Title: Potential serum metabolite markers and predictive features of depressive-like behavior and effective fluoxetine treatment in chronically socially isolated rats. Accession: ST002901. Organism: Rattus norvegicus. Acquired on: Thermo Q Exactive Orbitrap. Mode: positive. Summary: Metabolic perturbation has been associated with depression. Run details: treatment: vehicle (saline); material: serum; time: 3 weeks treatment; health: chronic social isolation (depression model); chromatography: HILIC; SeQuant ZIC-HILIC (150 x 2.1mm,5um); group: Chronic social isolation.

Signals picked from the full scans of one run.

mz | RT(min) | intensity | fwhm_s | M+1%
181.0373 | 9.80 | 3.6e5 | 10 | -
140.1067 | 9.80 | 3.3e5 | 13 | -
718.0551 | 9.80 | 2.8e5 | 10 | -
710.0681 | 9.80 | 2.6e5 | 10 | -
287.0430 | 9.80 | 2.5e5 | 10 | -
71.0370 | 9.80 | 2.1e5 | 13 | -
88.0634 | 9.80 | 1.6e5 | 16 | -
344.0400 | 9.80 | 1.3e5 | 10 | -
83.0402 | 9.80 | 9.0e4 | 32 | -
632.3167 | 9.80 | 7.7e4 | 20 | -
247.1281 | 9.85 | 1.1e6 | 16 | -
174.1274 | 9.85 | 1.0e5 | 42 | -
82.0479 | 9.91 | 3.7e5 | 117 | -
367.1484 | 9.91 | 2.2e5 | 29 | -
297.1434 | 9.91 | 1.1e5 | 26 | -
245.1599 | 9.96 | 6.0e5 | 19 | -
144.1180 | 9.96 | 4.4e5 | 16 | -
66.0338 | 9.96 | 1.6e5 | 146 | -
608.3164 | 9.96 | 1.4e5 | 42 | -
118.0772 | 10.01 | 1.3e6 | 22 | -
275.1955 | 10.01 | 9.7e5 | 13 | 12
138.9949 | 10.01 | 7.2e5 | 36 | -
295.1278 | 10.01 | 6.0e5 | 16 | -
67.0416 | 10.01 | 3.2e5 | 62 | -
530.2139 | 10.01 | 2.3e5 | 13 | -
180.9894 | 10.01 | 1.6e5 | 16 | -
156.0738 | 10.07 | 1.2e6 | 10 | -
160.0750 | 10.07 | 8.5e5 | 16 | -
164.0698 | 10.07 | 6.7e5 | 10 | -
248.1595 | 10.07 | 2.6e5 | 13 | -
223.9876 | 10.07 | 1.4e5 | 65 | -
118.0940 | 10.12 | 1.2e6 | 13 | -
154.9896 | 10.12 | 8.1e5 | 32 | -
144.9817 | 10.12 | 4.6e5 | 45 | -
276.0999 | 10.12 | 2.8e5 | 13 | -
196.0162 | 10.12 | 1.4e5 | 29 | -
160.0352 | 10.17 | 3.8e5 | 16 | -
122.0266 | 10.17 | 3.3e5 | 71 | -
203.1496 | 10.23 | 1.4e6 | 13 | -
174.1120 | 10.23 | 3.7e5 | 10 | -
98.0598 | 10.23 | 1.2e5 | 55 | -
261.1435 | 10.23 | 1.1e5 | 16 | -
312.1097 | 10.23 | 9.6e4 | 20 | -
121.0806 | 10.28 | 1.2e6 | 13 | -
257.0210 | 10.28 | 9.1e5 | 13 | -
215.9947 | 10.28 | 2.8e5 | 13 | -
180.0214 | 10.28 | 2.0e5 | 16 | -
782.5658 | 10.28 | 1.3e5 | 33 | -
85.0669 | 10.28 | 1.2e5 | 26 | -
759.5695 | 10.28 | 1.1e5 | 29 | -
181.0138 | 10.28 | 1.0e5 | 16 | -
816.6982 | 10.28 | 1.0e5 | 16 | -
456.1850 | 10.34 | 4.8e5 | 26 | 21
148.0964 | 10.34 | 3.7e5 | 26 | -
197.0001 | 10.34 | 3.7e5 | 36 | -
158.0807 | 10.34 | 2.9e5 | 23 | -
224.0110 | 10.34 | 2.2e5 | 32 | -
120.0652 | 10.34 | 1.6e5 | 20 | -
455.7707 | 10.34 | 1.0e5 | 20 | -
811.5990 | 10.34 | 9.3e4 | 16 | -
213.9823 | 10.34 | 7.5e4 | 23 | -
245.1488 | 10.39 | 7.6e5 | 16 | 12
106.0860 | 10.39 | 6.9e5 | 10 | -
132.0652 | 10.39 | 4.0e5 | 10 | -
230.1493 | 10.39 | 3.3e5 | 13 | -
212.0945 | 10.39 | 2.9e5 | 29 | -
111.0551 | 10.39 | 1.3e5 | 23 | -
786.5977 | 10.39 | 9.7e4 | 26 | -
129.0655 | 10.39 | 8.5e4 | 16 | -
510.3536 | 10.39 | 6.1e4 | 16 | -
188.0912 | 10.39 | 4.4e4 | 13 | -
141.9829 | 10.39 | 4.4e4 | 20 | -
234.0762 | 10.39 | 4.3e4 | 16 | -
140.0679 | 10.44 | 1.4e6 | 16 | 5
88.0391 | 10.44 | 3.4e5 | 33 | -
342.3355 | 10.44 | 1.1e5 | 39 | -
297.1436 | 10.44 | 1.1e5 | 26 | -
196.0964 | 10.44 | 8.1e4 | 13 | -
142.0859 | 10.44 | 7.4e4 | 23 | -
114.0547 | 10.44 | 7.1e4 | 20 | -
88.0504 | 10.44 | 5.7e4 | 16 | -
232.1172 | 10.44 | 5.5e4 | 16 | -
168.1225 | 10.44 | 4.9e4 | 16 | -
349.2222 | 10.44 | 4.8e4 | 13 | -
328.3198 | 10.44 | 4.7e4 | 20 | -
172.0962 | 10.44 | 4.1e4 | 13 | -
192.1015 | 10.44 | 4.1e4 | 16 | -
86.0233 | 10.44 | 3.2e4 | 13 | -
146.0597 | 10.44 | 3.2e4 | 16 | -
124.0755 | 10.44 | 2.8e4 | 16 | -
92.0367 | 10.44 | 2.6e4 | 13 | -
73.0840 | 10.44 | 2.5e4 | 16 | -
186.1119 | 10.44 | 2.0e4 | 13 | -
134.0808 | 10.50 | 1.1e6 | 13 | -
64.0158 | 10.50 | 8.5e5 | 36 | -
123.0550 | 10.50 | 7.6e5 | 16 | 6
105.0421 | 10.50 | 6.6e5 | 26 | -
280.1381 | 10.50 | 5.6e5 | 16 | 13
88.0755 | 10.50 | 5.1e5 | 23 | -
194.1171 | 10.50 | 4.9e5 | 20 | -
255.0967 | 10.50 | 4.3e5 | 13 | -
86.0598 | 10.50 | 3.8e5 | 16 | -
94.0523 | 10.50 | 2.9e5 | 452 | -
146.1171 | 10.50 | 2.9e5 | 20 | -
171.1486 | 10.50 | 2.2e5 | 45 | -
216.1224 | 10.50 | 1.6e5 | 23 | -
195.1223 | 10.50 | 1.5e5 | 26 | -
114.0912 | 10.50 | 1.3e5 | 36 | -
204.1225 | 10.50 | 1.2e5 | 29 | -
204.1337 | 10.50 | 1.2e5 | 20 | -
173.0781 | 10.50 | 9.8e4 | 13 | -
181.0079 | 10.50 | 9.3e4 | 13 | -
125.1070 | 10.50 | 8.0e4 | 20 | -
151.0961 | 10.50 | 7.8e4 | 20 | -
233.1488 | 10.50 | 7.4e4 | 20 | -
242.0748 | 10.50 | 6.4e4 | 16 | -
110.0598 | 10.50 | 6.0e4 | 16 | -
546.3520 | 10.50 | 5.8e4 | 13 | -
213.1229 | 10.50 | 5.7e4 | 16 | -
177.1018 | 10.50 | 5.5e4 | 16 | -
125.0705 | 10.50 | 5.3e4 | 20 | -
160.0367 | 10.50 | 5.3e4 | 13 | -
129.1019 | 10.50 | 5.1e4 | 20 | -
83.0406 | 10.50 | 4.9e4 | 10 | -
85.0840 | 10.50 | 4.8e4 | 26 | -
171.1375 | 10.50 | 4.6e4 | 13 | -
117.1020 | 10.50 | 4.6e4 | 13 | -
222.1129 | 10.50 | 4.4e4 | 16 | -
126.0547 | 10.50 | 4.1e4 | 16 | -
171.1123 | 10.50 | 4.0e4 | 16 | -
199.1800 | 10.50 | 3.6e4 | 13 | -
100.0391 | 10.50 | 3.6e4 | 20 | -
87.0996 | 10.50 | 3.6e4 | 13 | -
181.0967 | 10.50 | 3.4e4 | 13 | -
200.1276 | 10.50 | 3.2e4 | 13 | -
129.1383 | 10.50 | 3.0e4 | 13 | -
142.1101 | 10.50 | 3.0e4 | 20 | -
170.1170 | 10.50 | 2.8e4 | 13 | -
123.0851 | 10.56 | 9.1e5 | 23 | -
259.0916 | 10.56 | 7.1e5 | 13 | -
262.1277 | 10.56 | 3.6e5 | 20 | -
168.0384 | 10.56 | 1.1e5 | 20 | -
220.0880 | 10.56 | 9.4e4 | 26 | -
215.1386 | 10.56 | 8.2e4 | 23 | -
207.1121 | 10.56 | 5.3e4 | 13 | -
90.9765 | 10.56 | 4.0e4 | 13 | -
112.0866 | 10.56 | 2.5e4 | 13 | -
79.9892 | 10.61 | 6.1e5 | 13 | -
141.0655 | 10.61 | 1.4e5 | 20 | -
265.1110 | 10.61 | 1.3e5 | 10 | -
195.1124 | 10.61 | 1.1e5 | 13 | -
146.1649 | 10.61 | 9.3e4 | 13 | -
122.0710 | 10.66 | 7.3e5 | 20 | -
182.0573 | 10.66 | 7.0e5 | 16 | -
102.0910 | 10.66 | 5.0e5 | 33 | 16
146.0808 | 10.66 | 4.8e5 | 20 | -
166.0859 | 10.66 | 4.4e5 | 16 | -
83.0684 | 10.66 | 9.5e4 | 49 | -
69.0447 | 10.66 | 9.0e4 | 23 | -
85.0265 | 10.66 | 7.2e4 | 23 | -
162.1668 | 10.72 | 6.9e5 | 16 | -
162.0556 | 10.72 | 4.5e5 | 16 | -
60.0804 | 10.72 | 3.9e5 | 13 | -
162.0594 | 10.72 | 3.2e5 | 20 | -
162.1271 | 10.72 | 3.2e5 | 26 | -
106.9503 | 10.72 | 1.7e5 | 23 | -
103.0387 | 10.77 | 1.3e6 | 13 | -
284.0285 | 10.77 | 1.1e6 | 13 | -
140.9945 | 10.77 | 9.7e5 | 13 | -
144.0649 | 10.77 | 4.6e5 | 20 | -
274.8724 | 10.77 | 3.8e5 | 16 | -
112.8955 | 10.77 | 2.8e5 | 16 | -
190.9115 | 10.77 | 2.2e5 | 16 | -
212.9557 | 10.77 | 2.1e5 | 20 | -
201.0654 | 10.77 | 1.9e5 | 10 | -
100.1115 | 10.77 | 1.4e5 | 23 | -
162.0867 | 10.83 | 5.1e5 | 16 | -
166.9503 | 10.83 | 4.5e5 | 16 | -
162.0951 | 10.83 | 3.6e5 | 16 | -
80.9866 | 10.83 | 1.9e5 | 16 | -
358.8331 | 10.83 | 1.5e5 | 13 | -
526.7550 | 10.83 | 1.3e5 | 13 | -
137.1007 | 10.83 | 5.0e4 | 49 | -
93.0445 | 10.83 | 4.8e4 | 43 | -
83.0576 | 10.88 | 6.4e5 | 43 | -
267.1096 | 10.88 | 5.4e5 | 16 | -
534.2934 | 10.88 | 1.3e5 | 26 | -
134.0810 | 10.94 | 3.7e5 | 10 | -
760.9258 | 10.94 | 2.9e5 | 10 | 97
233.0780 | 10.94 | 1.9e5 | 29 | -
100.0391 | 10.94 | 3.3e4 | 26 | -
138.9950 | 10.99 | 1.3e6 | 13 | -
195.0526 | 10.99 | 1.2e6 | 13 | -
123.0852 | 10.99 | 1.2e6 | 16 | 10
146.9801 | 10.99 | 9.6e5 | 20 | -
197.0003 | 10.99 | 9.2e5 | 13 | -
154.9899 | 10.99 | 8.9e5 | 13 | -
61.0398 | 10.99 | 8.7e5 | 13 | -
141.1132 | 10.99 | 8.4e5 | 16 | -
224.0112 | 10.99 | 5.6e5 | 10 | -
180.0213 | 10.99 | 5.2e5 | 10 | -
158.0940 | 10.99 | 2.4e5 | 10 | -
83.0680 | 10.99 | 1.0e5 | 26 | -
126.0911 | 10.99 | 4.6e4 | 23 | -
144.0475 | 11.05 | 9.3e5 | 13 | -
130.1588 | 11.05 | 5.2e5 | 33 | 9
60.0557 | 11.05 | 4.9e5 | 13 | -
230.1513 | 11.05 | 2.0e5 | 16 | -
229.1640 | 11.05 | 1.1e5 | 13 | -
69.0446 | 11.05 | 1.0e5 | 20 | -
116.1067 | 11.05 | 7.6e4 | 62 | -
83.0403 | 11.05 | 7.3e4 | 26 | -
110.0598 | 11.05 | 6.4e4 | 29 | -
142.1225 | 11.05 | 6.1e4 | 20 | -
96.0442 | 11.05 | 5.4e4 | 26 | -
106.0523 | 11.05 | 5.0e4 | 23 | -
126.0659 | 11.05 | 4.4e4 | 20 | -
239.1019 | 11.10 | 1.4e6 | 39 | 5
158.1172 | 11.10 | 9.3e5 | 29 | -
88.0755 | 11.10 | 7.5e5 | 26 | -
120.0652 | 11.10 | 6.4e5 | 10 | -
90.0911 | 11.10 | 5.9e5 | 23 | -
166.0414 | 11.10 | 5.4e5 | 32 | 13
442.1692 | 11.10 | 4.1e5 | 10 | 27
242.1572 | 11.10 | 3.7e5 | 26 | -
138.0546 | 11.10 | 3.5e5 | 23 | -
179.0617 | 11.10 | 2.6e5 | 59 | -
171.1488 | 11.10 | 2.3e5 | 32 | -
195.1221 | 11.10 | 2.2e5 | 26 | -
102.1275 | 11.10 | 2.1e5 | 91 | -
209.0536 | 11.10 | 1.9e5 | 62 | -
185.9594 | 11.10 | 1.8e5 | 13 | -
220.0881 | 11.10 | 1.8e5 | 29 | -
210.0843 | 11.10 | 1.5e5 | 19 | -
142.0858 | 11.10 | 1.3e5 | 23 | -
204.1336 | 11.10 | 1.2e5 | 13 | -
88.1118 | 11.10 | 1.2e5 | 62 | -
278.1232 | 11.10 | 1.2e5 | 16 | -
215.1384 | 11.10 | 1.0e5 | 16 | -
76.0756 | 11.10 | 8.9e4 | 26 | -
204.1227 | 11.10 | 7.1e4 | 10 | -
61.0398 | 11.15 | 8.8e5 | 49 | -
171.0759 | 11.15 | 8.1e5 | 13 | -
163.9774 | 11.15 | 7.5e5 | 13 | -
198.0868 | 11.15 | 6.3e5 | 13 | -
127.0187 | 11.15 | 6.3e5 | 13 | -
148.0965 | 11.15 | 4.2e5 | 13 | -
173.0917 | 11.15 | 3.9e5 | 13 | -
398.0319 | 11.15 | 3.7e5 | 10 | -
130.0495 | 11.15 | 3.6e5 | 13 | -
261.9936 | 11.15 | 2.5e5 | 13 | -
124.0865 | 11.15 | 1.1e5 | 13 | -
151.0837 | 11.15 | 9.4e4 | 20 | -
208.0599 | 11.15 | 6.7e4 | 26 | -
133.0623 | 11.15 | 6.4e4 | 20 | -
153.0655 | 11.15 | 5.7e4 | 23 | -
64.0158 | 11.21 | 1.4e6 | 23 | -
212.1024 | 11.21 | 1.3e6 | 13 | -
151.0532 | 11.21 | 1.2e6 | 13 | -
86.0598 | 11.21 | 7.5e5 | 13 | -
114.0547 | 11.21 | 3.5e5 | 13 | -
161.0917 | 11.21 | 3.4e5 | 13 | -
68.0495 | 11.21 | 1.8e5 | 13 | -
129.1019 | 11.21 | 1.4e5 | 16 | -
201.1228 | 11.21 | 1.2e5 | 16 | -
227.0834 | 11.21 | 5.7e4 | 23 | -
131.0894 | 11.21 | 4.2e4 | 16 | -
496.3383 | 11.26 | 1.0e6 | 13 | 31
245.0794 | 11.26 | 9.6e5 | 13 | -
217.1178 | 11.26 | 5.9e5 | 13 | -
162.0757 | 11.26 | 5.8e5 | 13 | -
524.3696 | 11.26 | 5.6e5 | 16 | 27
820.4416 | 11.26 | 5.3e5 | 10 | 96
520.3383 | 11.26 | 5.0e5 | 16 | 27
213.1228 | 11.26 | 5.0e5 | 16 | -
112.0754 | 11.26 | 3.7e5 | 16 | -
212.0945 | 11.26 | 2.1e5 | 10 | -
828.4285 | 11.26 | 2.1e5 | 10 | -
522.3545 | 11.26 | 1.8e5 | 13 | -
118.0689 | 11.26 | 1.3e5 | 16 | -
227.1377 | 11.26 | 9.1e4 | 13 | -
111.0550 | 11.26 | 7.6e4 | 26 | -
188.0913 | 11.26 | 6.5e4 | 16 | -
703.5714 | 11.26 | 5.6e4 | 23 | -
380.2544 | 11.26 | 5.5e4 | 26 | -
816.6995 | 11.26 | 5.2e4 | 16 | -
85.0605 | 11.26 | 4.3e4 | 29 | -
131.0812 | 11.32 | 8.8e5 | 13 | -
91.0518 | 11.32 | 7.2e5 | 13 | -
84.0442 | 11.32 | 4.2e5 | 16 | -
544.3382 | 11.32 | 4.0e5 | 13 | 33
169.9854 | 11.32 | 3.0e5 | 19 | -
758.5668 | 11.32 | 1.8e5 | 19 | 61
178.0858 | 11.32 | 1.7e5 | 16 | -
810.5968 | 11.32 | 1.7e5 | 13 | 41
98.0598 | 11.32 | 1.4e5 | 19 | -
782.5664 | 11.32 | 1.4e5 | 10 | 50
97.0758 | 11.32 | 1.1e5 | 13 | -
786.5966 | 11.32 | 1.0e5 | 13 | -
344.1328 | 11.32 | 5.1e4 | 19 | -
70.0651 | 11.37 | 7.2e5 | 26 | -
106.0445 | 11.37 | 2.6e5 | 23 | -
300.0034 | 11.42 | 1.2e6 | 10 | -
155.0617 | 11.42 | 1.0e6 | 13 | -
269.9927 | 11.42 | 7.5e5 | 13 | -
784.8641 | 11.48 | 1.3e6 | 23 | -
106.0391 | 11.48 | 1.3e6 | 29 | -
104.9922 | 11.48 | 1.1e6 | 29 | -
771.3502 | 11.48 | 1.1e6 | 16 | -
133.0063 | 11.48 | 8.9e5 | 29 | -
105.0452 | 11.48 | 8.0e5 | 33 | -
703.3633 | 11.48 | 7.3e5 | 20 | -
474.9389 | 11.48 | 6.8e5 | 29 | -
226.9360 | 11.48 | 6.1e5 | 26 | -
184.0940 | 11.48 | 3.9e5 | 20 | -
85.6486 | 11.48 | 3.7e5 | 16 | -
226.9328 | 11.48 | 3.5e5 | 29 | -
678.9003 | 11.48 | 2.9e5 | 29 | -
601.3833 | 11.48 | 2.9e5 | 26 | 75
216.9222 | 11.48 | 2.4e5 | 29 | -
105.0363 | 11.48 | 2.2e5 | 33 | -
93.2028 | 11.48 | 2.2e5 | 26 | -
189.1230 | 11.48 | 2.1e5 | 19 | -
90.7300 | 11.48 | 2.0e5 | 26 | -
594.9182 | 11.48 | 1.9e5 | 23 | -
746.8873 | 11.48 | 1.8e5 | 29 | -
158.9538 | 11.48 | 1.7e5 | 26 | -
226.9121 | 11.48 | 1.1e5 | 26 | -
542.3196 | 11.48 | 1.0e5 | 36 | -
159.9671 | 11.53 | 1.4e6 | 29 | -
805.3442 | 11.53 | 1.2e6 | 16 | -
105.0385 | 11.53 | 1.1e6 | 23 | -
839.3376 | 11.53 | 9.3e5 | 16 | 111
65.0128 | 11.53 | 9.3e5 | 16 | -
709.8699 | 11.53 | 8.6e5 | 16 | -
811.8504 | 11.53 | 8.4e5 | 16 | -
777.8566 | 11.53 | 8.2e5 | 20 | -
743.8635 | 11.53 | 8.1e5 | 16 | -
873.3309 | 11.53 | 7.9e5 | 16 | -
852.8508 | 11.53 | 7.9e5 | 26 | 16
140.0679 | 11.53 | 7.2e5 | 23 | -
669.3702 | 11.53 | 7.0e5 | 23 | 52
675.8757 | 11.53 | 7.0e5 | 20 | -
737.3574 | 11.53 | 6.9e5 | 20 | 51
845.8442 | 11.53 | 6.7e5 | 16 | -
635.3759 | 11.53 | 6.1e5 | 20 | -
158.9576 | 11.53 | 5.7e5 | 29 | -
160.9679 | 11.53 | 5.5e5 | 29 | -
78.0945 | 11.53 | 5.5e5 | 20 | -
158.9569 | 11.53 | 5.0e5 | 13 | -
879.8375 | 11.53 | 4.7e5 | 13 | -
105.0470 | 11.53 | 4.5e5 | 16 | -
542.9262 | 11.53 | 4.3e5 | 29 | -
532.8936 | 11.53 | 4.1e5 | 23 | -
607.8887 | 11.53 | 4.0e5 | 23 | -
146.0185 | 11.53 | 3.4e5 | 26 | -
812.3529 | 11.53 | 2.6e5 | 13 | -
573.8945 | 11.53 | 2.3e5 | 20 | -
518.3206 | 11.53 | 2.3e5 | 29 | -
567.3896 | 11.53 | 2.2e5 | 13 | -
814.8746 | 11.53 | 1.9e5 | 29 | -
202.9898 | 11.53 | 1.9e5 | 33 | -
107.7266 | 11.53 | 1.8e5 | 26 | -
131.9978 | 11.53 | 1.6e5 | 29 | -
744.3654 | 11.53 | 1.5e5 | 26 | -
352.8965 | 11.53 | 1.3e5 | 29 | -
73.7333 | 11.53 | 1.2e5 | 26 | -
176.0656 | 11.53 | 1.2e5 | 29 | -
458.9441 | 11.53 | 1.2e5 | 23 | -
90.9667 | 11.53 | 1.1e5 | 29 | -
90.9849 | 11.53 | 1.1e5 | 23 | -
132.9999 | 11.53 | 1.1e5 | 26 | -
291.1657 | 11.53 | 1.0e5 | 23 | -
90.9682 | 11.53 | 8.7e4 | 26 | -
268.9614 | 11.53 | 8.2e4 | 26 | -
641.8825 | 11.59 | 5.9e5 | 23 | -
82.0262 | 11.59 | 3.9e5 | 26 | -
338.9640 | 11.59 | 3.7e5 | 29 | -
64.0186 | 11.59 | 3.6e5 | 23 | -
152.0701 | 11.59 | 2.8e5 | 13 | -
498.9380 | 11.59 | 2.6e5 | 23 | -
610.9130 | 11.59 | 2.5e5 | 29 | -
160.0754 | 11.59 | 2.2e5 | 23 | -
846.3452 | 11.59 | 2.1e5 | 16 | -
778.3577 | 11.59 | 1.9e5 | 20 | -
64.0202 | 11.59 | 1.8e5 | 29 | -
64.0294 | 11.59 | 1.8e5 | 23 | -
105.0351 | 11.59 | 1.4e5 | 23 | -
642.3837 | 11.59 | 1.3e5 | 16 | -
64.0258 | 11.59 | 9.2e4 | 23 | -
64.0025 | 11.59 | 9.1e4 | 26 | -
110.0198 | 11.64 | 1.1e6 | 20 | -
304.8933 | 11.64 | 8.0e5 | 20 | -
146.9800 | 11.64 | 4.7e5 | 20 | -
173.0781 | 11.64 | 4.6e5 | 29 | -
440.8680 | 11.64 | 4.0e5 | 13 | -
217.1041 | 11.64 | 3.6e5 | 49 | -
158.9710 | 11.64 | 3.4e5 | 29 | -
730.8891 | 11.64 | 1.9e5 | 16 | -
362.8950 | 11.64 | 1.3e5 | 13 | -
